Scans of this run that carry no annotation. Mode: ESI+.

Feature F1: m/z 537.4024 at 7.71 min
strong, >20% | 167.010,234.991,251.044,369.207,370.207,420.738,512.739,532.810
weak, <20% | 96.875,153.984,185.010,200.042,344.839,397.672,420.805,436.842,464.957,475.406,491.008,496.407,503.899,512.284,517.179,520.758,533.341

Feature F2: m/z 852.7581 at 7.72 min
strong, >20% | 143.014,329.216
weak, <20% | 109.100,115.017,128.104,135.023,145.008,145.026,161.027,162.029,163.143,169.190,176.147,188.984,238.211,291.109,301.277,319.303,336.331,338.348,339.332,339.398,342.378,516.414,537.403,543.343,616.464,807.975

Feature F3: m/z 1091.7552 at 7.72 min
strong, >20% | 242.959,409.146,577.331,578.337,579.332,580.327
weak, <20% | 129.869,135.039,143.020,144.014,158.860,169.932,180.934,206.143,222.939,240.955,243.947,308.141,308.917,329.216,344.972,410.140,411.148,412.155,537.402,573.304,575.338,581.322

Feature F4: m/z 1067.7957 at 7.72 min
strong, >20% | 48.003,55.902,138.974,143.017,283.951,287.187,287.916,313.193,322.236,329.197,362.255,362.922,365.273,428.269,439.997,467.033,483.359,500.362,537.388,538.394,544.885,551.416,553.368,554.301,554.370,555.357,556.405,559.341

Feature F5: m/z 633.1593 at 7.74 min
strong, >20% | 114.049,118.091,122.095,122.162,128.061,137.129,141.929,191.072,223.054,224.051,225.047,227.034,253.984,260.946,268.999,281.191,282.056,287.008,295.315,343.015,355.061,356.075,358.077,423.377,630.763,631.441,631.483,633.157

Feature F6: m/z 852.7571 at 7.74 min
strong, >20% | 139.152,143.014,161.025,329.213,330.219,537.393
weak, <20% | 111.116,115.021,129.985,135.085,137.131,142.119,170.150,219.003,219.207,252.264,263.169,303.302,338.333,340.212,380.259,403.140,535.512,538.376,544.369,679.411,831.872,841.411

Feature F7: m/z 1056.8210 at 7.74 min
strong, >20% | 537.392,538.396,539.393
weak, <20% | 540.395

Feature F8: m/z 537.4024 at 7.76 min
strong, >20% | 316.272,369.206
weak, <20% | 62.998,126.946,145.014,235.937,242.857,260.785,315.752,369.246,370.211,386.244,403.408,409.024,422.927,454.527,493.931,497.703,511.854,522.043

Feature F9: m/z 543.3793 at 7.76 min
strong, >20% | 110.921,113.101,116.934,159.028,162.935,164.930,175.978,180.945,182.929,206.964,208.976,218.983,220.969,222.995,230.993,232.995,235.011,236.972,238.952,245.013,252.973,263.041,329.116,330.115,331.103,342.971,361.078,540.389

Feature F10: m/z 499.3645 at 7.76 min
strong, >20% | 103.053,117.031,135.111,151.112,185.056,193.135,221.215,240.076,241.083,245.098,261.106,347.182,362.857,369.224,371.216,391.220,403.196,409.318,418.921,429.316,441.204,458.337,471.387,482.497,486.190,496.740,497.273,497.317

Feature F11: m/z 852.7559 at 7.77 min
strong, >20% | 115.021,143.015,144.020,329.214,330.213,338.351
weak, <20% | 95.087,103.019,139.117,142.961,145.007,149.127,181.167,182.985,213.190,232.216,254.249,287.193,291.079,293.188,340.344,416.155,515.399,548.323,606.374,730.984,786.535,851.063

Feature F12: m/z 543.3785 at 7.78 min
strong, >20% | 77.053,108.905,119.084,140.987,141.020,142.036,143.015,149.127,162.933,164.929,180.944,193.011,198.963,216.972,222.990,273.042,302.171,329.100,330.112,331.106,331.111,331.328,332.120,348.180,509.140,540.400,540.447,543.383

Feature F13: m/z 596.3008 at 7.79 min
strong, >20% | 497.281,596.295
weak, <20% | 105.033,122.095,123.129,147.080,147.893,169.035,199.111,235.043,267.155,281.164,335.277,365.216,403.172,403.212,409.189,412.153,431.157,466.456,493.900,528.465,534.495,537.434,547.350,577.385,587.265,593.349

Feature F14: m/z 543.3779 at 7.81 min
strong, >20% | 76.063,99.117,120.972,121.099,143.005,151.149,161.060,180.949,182.935,184.929,186.905,204.979,212.826,216.985,218.989,220.988,224.981,235.960,245.107,247.026,273.043,329.110,331.106,371.135,377.380,509.022,540.392,543.380

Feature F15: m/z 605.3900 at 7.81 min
strong, >20% | 116.045,149.020,309.165,432.828,519.353,537.396,538.397,540.312,547.023,602.938,605.394
weak, <20% | 123.138,135.120,296.133,388.139,421.148,488.307,495.263,515.695,538.810,539.391,546.683,556.472,571.736,595.551,603.394,603.446,603.495

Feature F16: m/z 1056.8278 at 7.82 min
strong, >20% | 537.392,538.396,539.393
weak, <20% | 540.393

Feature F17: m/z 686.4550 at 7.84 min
strong, >20% | 143.017,158.971,173.079,195.063,196.991,256.904,259.107,285.076,295.178,329.111,341.020,366.895,373.232,461.453,475.284,503.323,510.996,518.502,524.351,537.391,539.398,565.486,605.037,628.396,639.184,655.302,683.430,684.431

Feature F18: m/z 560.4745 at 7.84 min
strong, >20% | 95.085,106.068,133.069,149.064,151.075,152.149,161.053,180.140,193.196,197.075,209.132,225.137,237.171,245.236,253.236,261.029,297.223,329.205,339.104,397.160,449.268,457.307,459.356,472.299,501.547,530.389,541.540,550.932

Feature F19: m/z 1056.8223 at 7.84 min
strong, >20% | 537.393,538.397,539.395
weak, <20% | 540.396

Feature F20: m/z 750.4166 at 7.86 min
strong, >20% | 693.349,709.378,710.385,711.380,712.379
weak, <20% | 139.105,179.094,209.126,366.232,387.205,388.208,394.206,441.286,471.154,472.161,477.330,521.253,577.338,616.380,639.295,653.314,665.439,677.348,694.356,695.329,696.344,713.357,713.396

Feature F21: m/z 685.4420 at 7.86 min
strong, >20% | 169.077,283.274,537.380,538.403,683.432,685.443
weak, <20% | 101.061,168.118,173.078,180.076,194.893,200.845,224.039,235.161,346.130,375.103,429.085,445.269,474.309,514.205,538.363,548.813,596.092,610.794,638.349,682.412,683.786,683.901

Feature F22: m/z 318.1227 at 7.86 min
strong, >20% | 76.032,103.060,105.076,121.060,127.007,142.027,144.947,154.018,154.060,156.076,174.087,174.132,174.874,190.025,204.891,212.145,230.152,244.109,244.161,248.137,262.042,300.225,301.227,316.111,316.261
weak, <20% | 146.916,161.078,260.053

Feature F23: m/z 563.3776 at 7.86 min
strong, >20% | 97.067,164.971,197.080,235.082,252.179,282.278,305.220,327.329,333.149,369.205,371.216,391.201,405.245,473.282,505.348,554.849,558.094,560.395,561.389,563.370
weak, <20% | 195.091,214.118,239.094,300.157,515.325,516.677,533.359,546.480

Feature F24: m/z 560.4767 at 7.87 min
strong, >20% | 95.096,149.135,152.144,181.111,191.100,197.039,197.086,233.081,233.215,244.868,314.995,324.129,329.107,336.138,337.132,370.208,375.007,376.237,387.242,446.250,448.239,449.251,468.453,515.289,557.285,557.342,557.411,558.380

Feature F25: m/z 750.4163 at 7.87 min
strong, >20% | 693.349,709.377,710.383,711.376,712.377
weak, <20% | 317.060,331.141,387.211,441.292,449.147,507.184,521.209,631.421,653.314,654.326,694.345,695.340,696.346,713.388

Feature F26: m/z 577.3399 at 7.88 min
strong, >20% | 168.940,240.957,242.954,409.142,577.340
weak, <20% | 97.067,162.146,166.157,169.939,180.923,187.954,188.942,205.955,217.257,222.954,224.948,233.732,241.961,244.955,309.225,315.136,315.164,403.399,411.134,519.223,572.707,575.311,575.384

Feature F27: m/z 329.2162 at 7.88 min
strong, >20% | 91.057,120.924,134.143,134.940,139.006,144.894,144.940,146.940,151.000,152.995,154.945,158.986,162.937,165.944,167.007,171.098,174.192,177.025,180.944,182.940,186.130,194.928,218.994,222.989,228.181,234.996,240.264,272.080

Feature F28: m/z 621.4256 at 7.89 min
strong, >20% | 186.943,240.956,242.954,409.141,410.150,411.141,537.394,577.326,578.330,579.325,580.331,581.336
weak, <20% | 95.114,122.926,162.939,163.110,164.810,198.932,222.944,224.948,230.999,244.952,274.152,412.159,483.214,488.316,618.413,619.439

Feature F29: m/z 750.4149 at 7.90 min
strong, >20% | 693.348,709.377,710.382,711.378,712.383
weak, <20% | 387.205,487.179,653.313,655.323,694.345,695.349

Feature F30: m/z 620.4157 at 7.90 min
strong, >20% | 240.957,242.952,409.142,411.150,577.333,579.323,620.407
weak, <20% | 53.071,91.002,100.953,135.942,146.940,166.082,170.931,186.951,240.996,241.959,244.952,369.182,377.233,387.265,410.154,504.850,537.398,578.325,580.350,617.442,618.452

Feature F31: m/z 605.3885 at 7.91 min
strong, >20% | 94.063,116.094,173.114,238.146,247.040,330.237,361.940,411.765,420.249,439.086,451.180,477.390,537.390,538.400,539.295,566.906,583.051,603.398,605.397
weak, <20% | 138.027,159.091,162.123,310.293,329.117,342.208,389.096,509.296,603.470

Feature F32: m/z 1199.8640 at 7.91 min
strong, >20% | 537.392,538.401,685.431
weak, <20% | 75.093,91.919,232.291,263.133,310.889,325.351,399.272,401.941,407.836,410.244,462.274,487.071,498.875,507.658,518.346,531.714,539.391,540.401,541.432,617.778,653.020,686.438,687.435,687.511,699.978

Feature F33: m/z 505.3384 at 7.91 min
strong, >20% | 133.061,262.139,404.155,479.031,502.344,503.315,503.549,505.331
weak, <20% | 170.007,227.058,231.210,247.240,255.129,265.155,284.289,285.149,329.233,362.967,378.255,414.050,437.440,461.264,487.326,489.226,500.370,501.996,502.505,503.367

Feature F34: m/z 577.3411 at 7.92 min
strong, >20% | 222.945,240.958,242.958,409.140
weak, <20% | 52.923,69.101,84.059,137.129,161.111,168.935,168.960,169.937,175.137,188.938,241.959,250.110,284.300,307.865,389.239,389.321,411.132,466.143,486.173,558.329,573.838,574.305,575.348,575.422

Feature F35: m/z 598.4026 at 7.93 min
strong, >20% | 109.096,133.082,155.067,173.133,175.134,191.185,227.221,249.160,255.222,279.085,282.136,311.311,325.284,354.310,375.227,395.884,521.388,522.511,523.526,537.384,537.434,568.406,571.409,578.357,581.809,595.261,595.403,596.390

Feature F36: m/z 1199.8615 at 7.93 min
strong, >20% | 537.390,538.398,539.391,685.426,686.440
weak, <20% | 195.892,270.062,382.841,391.693,397.739,422.984,434.748,443.373,505.482,510.988,523.996,537.246,537.292,537.465,537.703,540.412,541.207,542.360,608.391,657.102,687.427,690.993,1195.307

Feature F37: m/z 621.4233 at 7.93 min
strong, >20% | 168.935,170.932,188.947,229.163,240.958,242.955,409.144,411.138,537.391,577.325,578.343,579.334,581.345,621.415
weak, <20% | 105.068,149.125,166.925,169.934,186.954,189.014,244.959,316.807,451.253,548.095,618.427,618.483,619.379,619.487

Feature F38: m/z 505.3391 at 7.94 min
strong, >20% | 137.133,173.018,236.148,250.169,259.123,351.252,379.193,503.327,505.332
weak, <20% | 106.027,146.129,197.111,278.195,289.069,350.118,399.364,437.242,447.220,447.279,489.386,490.245,498.392,500.678,502.064,502.383,503.274,503.366,503.408

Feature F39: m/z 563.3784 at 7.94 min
strong, >20% | 560.387,561.383,563.377
weak, <20% | 108.080,145.010,147.114,161.058,162.118,190.132,212.914,215.103,232.131,254.133,286.139,310.322,349.002,350.282,371.231,375.165,382.997,390.245,440.022,471.358,487.494,497.228,518.339,544.290,561.470

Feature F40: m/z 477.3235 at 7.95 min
strong, >20% | 107.045,126.057,138.018,153.053,165.071,173.104,177.977,195.107,202.106,235.053,244.896,273.873,279.977,291.111,301.998,308.805,332.169,347.186,348.175,359.246,361.282,418.367,437.308,474.951,475.329,475.406,475.714,477.329

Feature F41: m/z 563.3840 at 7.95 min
strong, >20% | 132.074,205.085,222.033,236.133,238.147,239.094,265.084,269.137,345.342,369.167,388.237,449.298,458.380,500.376,504.319,531.238,560.297,560.373,560.403,561.367,561.401,561.683
weak, <20% | 123.120,198.079,339.101,514.386,521.466,561.876

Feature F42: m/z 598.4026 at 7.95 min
strong, >20% | 86.005,107.066,111.042,169.810,191.097,217.029,223.099,262.198,283.254,295.199,296.291,310.062,311.297,330.109,340.359,396.323,417.236,425.403,468.303,477.291,510.299,537.401,538.402,583.457,595.271,595.370,596.505,596.656

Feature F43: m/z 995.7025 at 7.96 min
strong, >20% | 481.287,537.392,538.390
weak, <20% | 90.979,151.010,192.878,220.059,221.082,231.050,247.163,272.823,298.072,309.281,321.354,325.054,336.248,385.173,483.370,497.299,536.914,537.103,539.393,540.413,551.334,572.361,664.423,917.629,992.693

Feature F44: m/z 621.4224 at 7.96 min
strong, >20% | 168.937,222.942,224.940,240.957,242.954,409.143,411.143,577.340,578.335,579.330,580.338,621.416
weak, <20% | 170.938,183.104,188.938,189.159,222.131,239.094,243.960,250.749,311.292,403.072,410.151,413.144,537.402,580.388,581.327,619.408

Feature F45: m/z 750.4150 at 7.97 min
strong, >20% | 693.346,709.377,710.380,711.378
weak, <20% | 447.147,653.311,654.320,694.356,695.349,696.351,712.377,713.381

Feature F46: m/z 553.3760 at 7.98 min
strong, >20% | 110.098,133.083,144.081,192.105,204.976,226.120,273.161,279.151,286.310,300.191,303.137,315.175,316.172,319.024,335.200,371.161,391.279,400.370,454.320,525.284,527.275,530.392,550.623,550.681,551.331,551.406,551.630

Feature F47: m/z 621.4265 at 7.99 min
strong, >20% | 168.934,170.935,186.946,222.952,240.956,241.962,242.955,409.139,411.141,412.146,537.390,538.404,540.395,577.333,578.331,579.328,581.337,619.432
weak, <20% | 150.122,188.942,212.823,223.958,228.984,229.159,279.134,410.156,413.130,618.408

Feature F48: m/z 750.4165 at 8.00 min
strong, >20% | 709.377,710.383,711.378
weak, <20% | 441.286,693.346,694.340,695.346,696.349,712.379,713.374

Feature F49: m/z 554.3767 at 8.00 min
strong, >20% | 142.934,144.078,170.932,185.108,219.130,223.099,245.042,247.134,253.007,270.170,297.298,302.136,313.179,364.824,393.274,393.329,421.221,502.322,508.268,511.162,525.267,542.318,551.348,551.469,551.634,552.390,552.414,552.540

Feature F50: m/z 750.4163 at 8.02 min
strong, >20% | 709.380,710.383,711.380,712.379
weak, <20% | 653.316,693.344,694.350,695.351,696.349,713.393

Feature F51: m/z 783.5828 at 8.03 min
strong, >20% | 393.296,394.297,413.264
weak, <20% | 122.093,171.008,189.013,281.176,301.143,414.265

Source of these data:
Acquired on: maXis
Preparation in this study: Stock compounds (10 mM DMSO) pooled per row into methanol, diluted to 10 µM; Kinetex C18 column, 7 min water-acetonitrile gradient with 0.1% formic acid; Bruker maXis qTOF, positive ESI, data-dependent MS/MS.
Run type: standard
Dose: 10 µM
Extract: methanol
Data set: NIH Pharmacologically Active Library
MassIVE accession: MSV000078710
